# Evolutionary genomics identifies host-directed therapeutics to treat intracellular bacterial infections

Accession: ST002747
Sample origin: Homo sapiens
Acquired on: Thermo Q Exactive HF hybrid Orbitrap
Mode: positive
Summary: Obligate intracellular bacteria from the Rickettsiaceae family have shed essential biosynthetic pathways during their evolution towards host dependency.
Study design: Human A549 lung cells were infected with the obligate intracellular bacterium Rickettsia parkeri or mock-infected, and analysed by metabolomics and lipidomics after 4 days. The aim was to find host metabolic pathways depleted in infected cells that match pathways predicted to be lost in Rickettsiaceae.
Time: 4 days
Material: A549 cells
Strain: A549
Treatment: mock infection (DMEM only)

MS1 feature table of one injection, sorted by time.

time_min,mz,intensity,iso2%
6.79,858.705,4.2e6,16
6.79,876.685,1.5e6,-
6.79,796.665,1.1e6,-
6.79,1486.157,8.5e5,-
6.80,799.673,6.6e6,-
6.80,918.694,3.8e6,-
6.80,1531.227,3.1e6,23
6.80,1460.143,2.6e6,70
6.80,916.680,2.4e6,-
6.81,836.669,7.5e6,-
6.82,762.636,8.0e6,17
6.82,1587.316,3.5e6,54
6.82,871.735,3.0e6,-
6.82,589.555,2.1e6,-
6.82,769.594,1.8e6,-
6.82,1568.246,9.3e5,-
6.83,1571.271,1.2e6,-
6.83,1573.260,1.1e6,-
6.83,813.359,9.2e5,-
6.84,1528.171,1.2e6,-
6.84,942.697,1.0e6,-
6.84,521.513,9.4e5,-
6.84,900.788,7.7e5,-
6.84,813.595,1.1e7,-
6.84,813.613,8.3e6,-
6.84,768.589,3.6e6,-
6.84,813.801,3.0e6,-
6.84,815.600,1.6e6,-
6.84,816.007,1.6e6,-
6.84,526.432,8.1e5,-
6.85,706.575,2.5e6,-
6.85,812.350,2.1e6,-
6.85,820.207,1.4e6,-
6.85,1231.515,1.3e6,-
6.85,1581.259,7.6e5,-
6.86,686.571,3.6e6,-
6.86,806.608,3.1e6,-
6.86,1517.236,2.8e6,77
6.86,1593.267,1.6e6,-
6.86,872.740,1.5e6,-
6.86,815.780,1.4e6,-
6.86,881.681,1.1e6,-
6.86,825.618,9.7e5,-
6.87,781.594,5.2e6,-
6.87,814.596,5.2e6,-
6.87,972.735,2.2e6,-
6.87,793.640,9.9e5,-
6.87,846.722,8.5e5,-
6.88,301.793,4.3e6,-
6.88,837.673,2.7e6,-
6.88,815.000,2.4e6,-
6.88,787.267,1.1e6,-
6.88,1568.250,9.4e5,-
6.88,836.622,8.9e5,-
6.88,788.927,8.0e5,-
6.88,810.605,7.3e5,-
6.89,1574.336,2.4e6,-
6.89,880.678,1.2e6,-
6.89,1569.267,2.1e6,-
6.89,812.615,1.6e6,-
6.89,851.636,1.1e6,-
6.89,707.579,9.0e5,-
6.89,482.405,7.6e5,-
6.90,809.651,5.9e6,21
6.90,845.720,1.0e6,-
6.90,787.256,8.6e5,-
6.91,786.638,7.0e6,-
6.91,646.598,2.7e6,-
6.91,611.561,1.4e6,-
6.91,788.066,9.5e5,-
6.91,419.352,4.3e6,-
6.91,662.607,2.3e6,-
6.91,569.433,1.6e6,-
6.91,641.512,9.9e5,-
6.91,720.590,7.5e5,-
6.91,642.515,7.3e5,-
6.92,812.654,4.1e6,-
6.92,531.477,2.4e6,-
6.92,632.598,1.3e6,-
6.92,651.552,1.2e6,-
6.92,576.535,1.2e6,-
6.92,618.582,1.1e6,-
6.92,644.598,9.4e5,-
6.92,645.545,9.4e5,-
6.92,796.620,7.8e5,-
6.93,733.593,6.3e6,-
6.93,819.654,5.3e6,-
6.93,861.683,1.7e6,-
6.93,736.644,1.2e6,-
6.93,666.566,7.7e5,-
6.94,874.700,4.1e6,-
6.95,825.656,1.1e7,-
6.95,1572.233,1.1e6,61
6.95,862.684,1.0e6,-
6.95,899.656,9.3e5,-
6.95,875.643,8.2e5,-
6.95,682.635,7.8e5,-
6.96,301.794,2.0e6,-
6.96,944.710,1.2e6,-
6.96,877.688,1.0e6,-
6.96,898.653,1.0e6,-
6.96,838.630,5.7e6,14
6.96,758.221,9.8e5,55
6.97,845.672,5.6e6,-
6.97,851.673,3.4e6,-
6.97,820.657,3.2e6,-
6.97,900.717,3.2e6,-
6.98,658.578,1.2e6,-
6.99,586.541,9.5e6,11
6.99,864.645,6.0e6,-
6.99,620.562,2.5e6,-
6.99,553.520,2.4e6,-
6.99,551.503,2.0e6,-
6.99,1160.002,8.5e5,-
6.99,782.651,4.2e6,15
6.99,575.501,1.7e6,-
6.99,789.619,1.2e6,-
6.99,620.597,1.1e6,-
6.99,813.756,9.9e5,-
6.99,625.517,9.1e5,-
6.99,607.470,8.9e5,-
6.99,570.546,8.8e5,-
6.99,1144.008,8.7e5,-
7.00,892.679,1.0e7,-
7.00,591.496,6.5e6,9
7.00,651.532,2.8e6,-
7.00,387.289,1.5e6,-
7.00,596.598,1.4e6,-
7.00,846.672,1.1e6,-
7.01,817.683,1.0e7,18
7.01,822.640,2.4e6,-
7.01,768.590,1.7e6,-
7.01,629.551,8.3e6,10
7.01,918.695,7.7e6,21
7.01,1186.019,2.9e6,33
7.01,301.789,1.9e6,-
7.01,611.540,1.5e6,-
7.02,758.603,5.9e6,7
7.02,926.732,1.2e6,-
7.02,655.566,1.2e6,-
7.02,355.288,7.7e5,-
7.03,663.454,4.6e6,-
7.03,798.601,3.2e6,-
7.03,672.591,3.1e6,15
7.03,681.484,1.8e6,-
7.03,788.615,1.6e6,-
7.03,732.554,1.5e6,-
7.03,790.561,1.2e6,-
7.03,1246.056,7.7e5,-
7.03,620.522,7.4e5,-
7.04,824.616,3.8e6,17
7.04,1122.786,9.5e5,-
7.04,313.273,8.8e6,3
7.04,287.237,1.1e6,-
7.05,1212.034,8.6e6,36
7.05,683.502,3.7e6,25
7.05,1262.050,3.3e6,-
7.05,1207.079,2.7e6,44
7.05,1183.796,1.4e6,-
7.05,785.624,9.2e5,-
7.05,1257.095,8.0e5,-
7.05,693.543,7.5e5,-
7.06,645.545,5.6e6,-
7.06,633.486,4.6e6,12
7.06,848.663,2.8e6,-
7.06,890.661,2.7e6,-
7.06,650.572,2.5e6,-
7.06,744.591,2.0e6,-
7.06,1170.024,1.6e6,-
7.06,632.598,1.0e6,-
7.06,627.536,9.7e5,-
7.06,236.168,9.2e5,-
7.06,577.519,9.3e6,-
7.06,341.305,8.0e6,-
7.06,688.588,6.6e6,-
7.06,595.530,2.5e6,-
7.06,808.621,1.7e6,-
7.06,746.666,1.6e6,-
7.06,696.650,1.6e6,-
7.06,1233.094,1.6e6,43
7.06,854.694,1.3e6,-
7.06,1165.068,7.3e5,-
7.07,603.534,6.9e6,-
7.07,808.664,5.2e6,-
7.07,748.585,4.3e6,10
7.07,676.588,3.1e6,12
7.07,361.274,2.2e6,-
7.07,1182.793,2.0e6,-
7.07,535.508,1.4e6,-
7.07,1288.067,1.1e6,71
7.07,622.549,1.1e6,-
7.07,367.320,8.3e5,-
7.07,732.651,7.6e5,-
7.08,1238.050,4.7e6,38
7.08,552.572,4.0e6,-
7.08,300.144,1.7e6,-
7.08,554.523,1.3e6,-
7.08,636.593,9.4e5,-
7.09,714.604,1.6e6,-
7.09,666.565,1.2e6,-
